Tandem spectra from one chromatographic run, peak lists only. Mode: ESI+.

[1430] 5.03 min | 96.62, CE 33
95.92	999
96.87	449

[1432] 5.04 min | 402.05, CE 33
243.32	311
259.31	203
266.64	206
341.29	218
342.46	164
343.36	258
345.17	179
355.53	171
356.58	261
357.50	205
358.44	192
359.28	162
365.44	345
366.32	249
369.42	290
383.33	999
384.35	319
385.35	409

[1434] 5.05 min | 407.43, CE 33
185.05	306
202.97	603
209.09	334
227.27	193
245.10	126
284.39	131
287.32	152
319.48	120
339.36	165
361.45	280
362.42	969
370.51	173
371.33	353
375.26	879
376.49	180
388.41	438
389.28	999
390.48	498

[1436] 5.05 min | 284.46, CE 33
84.87	999
152.91	99
163.05	130
170.26	97
173.17	139
187.20	126
215.09	83
223.01	288
225.21	252
227.23	247
229.42	75
241.27	283
251.48	175
253.35	76
265.29	612
266.28	412
267.29	568
268.38	410

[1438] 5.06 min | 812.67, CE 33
632.78	14
768.50	30
780.74	14
794.60	999

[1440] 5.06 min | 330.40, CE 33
101.98	30
106.10	59
258.23	12
268.40	32
275.48	13
276.33	207
277.37	37
286.38	53
294.15	389
295.18	53
311.16	22
312.46	999
313.44	217

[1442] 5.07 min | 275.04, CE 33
118.97	73
133.13	112
137.11	94
145.07	173
146.97	186
156.99	68
158.97	217
171.13	91
173.18	200
183.25	78
187.12	69
197.22	61
201.24	95
213.18	74
215.17	61
217.10	99
239.19	358
257.13	999

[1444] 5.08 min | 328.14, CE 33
223.17	13
235.17	22
239.31	22
257.14	69
275.28	857
282.34	54
283.26	14
291.38	14
293.04	999
309.23	131
310.41	392
311.32	100

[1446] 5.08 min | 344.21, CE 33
309.23	90
327.15	999

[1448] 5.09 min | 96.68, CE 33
95.91	999
96.89	353

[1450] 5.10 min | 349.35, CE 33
173.00	57
194.17	54
209.28	43
241.09	47
286.84	55
287.44	91
300.33	86
304.26	120
307.20	54
313.39	94
314.30	83
317.35	100
318.42	235
321.29	57
330.30	373
331.12	999
332.31	566
333.16	83

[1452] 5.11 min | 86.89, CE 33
85.96	514
86.87	999

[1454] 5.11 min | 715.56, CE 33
317.32	18
347.16	28
365.31	51
391.51	16
421.27	31
483.37	31
493.39	22
521.43	17
549.42	40
551.48	16
552.80	85
553.55	999
554.55	248
577.53	18
617.46	32
645.46	162
646.52	44
697.59	31

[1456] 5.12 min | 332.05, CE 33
149.04	149
313.37	11
314.42	146
315.08	999

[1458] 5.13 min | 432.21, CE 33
295.16	20
397.29	17
415.25	999

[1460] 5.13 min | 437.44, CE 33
169.12	10
209.13	61
210.11	17
243.08	23
259.10	23
303.18	999
304.25	105
377.38	51
378.39	11
407.30	109
408.36	12
418.58	67
419.28	208
420.15	68

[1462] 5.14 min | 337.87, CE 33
223.16	67
263.28	65
264.10	92
275.21	88
285.14	101
287.43	76
291.38	219
292.25	999
293.03	87
301.27	82
302.57	126
303.26	286
305.26	339
306.28	135
318.30	259
319.34	775
320.34	371
321.39	291

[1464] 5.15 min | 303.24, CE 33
121.02	35
161.19	68
163.23	93
165.07	40
175.23	50
179.11	39
181.15	50
193.30	36
205.18	36
227.25	145
229.28	52
243.13	101
245.27	118
247.24	38
257.32	124
261.16	42
267.27	180
285.26	999

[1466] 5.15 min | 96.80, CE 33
95.82	999
96.86	379

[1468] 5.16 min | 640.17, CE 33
239.16	31
253.04	79
340.88	115
354.37	18
355.01	76
442.34	162
443.04	999
478.14	59

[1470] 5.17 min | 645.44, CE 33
381.29	32
395.30	24
483.41	999
484.49	210
543.49	14

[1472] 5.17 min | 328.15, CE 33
109.08	22
121.04	28
137.07	31
145.16	31
155.17	164
159.09	28
171.14	70
173.00	190
199.05	20
211.18	22
223.25	20
229.15	19
235.13	110
239.21	163
257.29	157
275.28	999
293.19	361
310.25	31

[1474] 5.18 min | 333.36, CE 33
149.31	17
195.05	999
196.11	91
209.11	35
221.02	27
235.20	76
249.37	13
251.33	72
252.38	29
269.24	37
277.21	22
287.41	22
297.17	94
300.98	25
301.99	19
314.32	103
315.24	314
316.30	90

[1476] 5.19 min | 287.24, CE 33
145.07	43
149.12	32
159.03	37
163.18	34
173.11	46
177.12	33
185.17	36
187.11	39
199.13	71
201.14	36
213.34	110
227.10	61
229.13	115
231.19	50
243.37	40
245.23	33
259.16	43
269.19	999

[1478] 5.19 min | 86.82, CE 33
85.87	196
86.89	999

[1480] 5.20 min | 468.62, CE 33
166.23	15
178.17	18
311.43	225
312.50	48
328.32	94
329.41	18
368.42	999
369.51	242
381.28	53
412.49	47
450.66	13
451.55	12

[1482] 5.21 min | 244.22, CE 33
95.00	11
135.03	11
151.13	35
153.00	154
190.96	999
207.19	24
208.08	123
209.21	68
225.85	299
227.04	23

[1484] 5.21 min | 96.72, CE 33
95.90	999
96.83	361

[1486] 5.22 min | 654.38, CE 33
253.12	85
354.79	174
456.97	999
492.30	30

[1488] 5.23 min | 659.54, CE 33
395.28	56
396.39	11
497.47	999
498.44	245
557.43	21

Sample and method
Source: Nicotiana tabacum
Sample: method: LC-MS positive ion mode, Thermo LTQ; strain: White Burley; material: leaf
Title: M-CMV infected Nicotiana tabacum
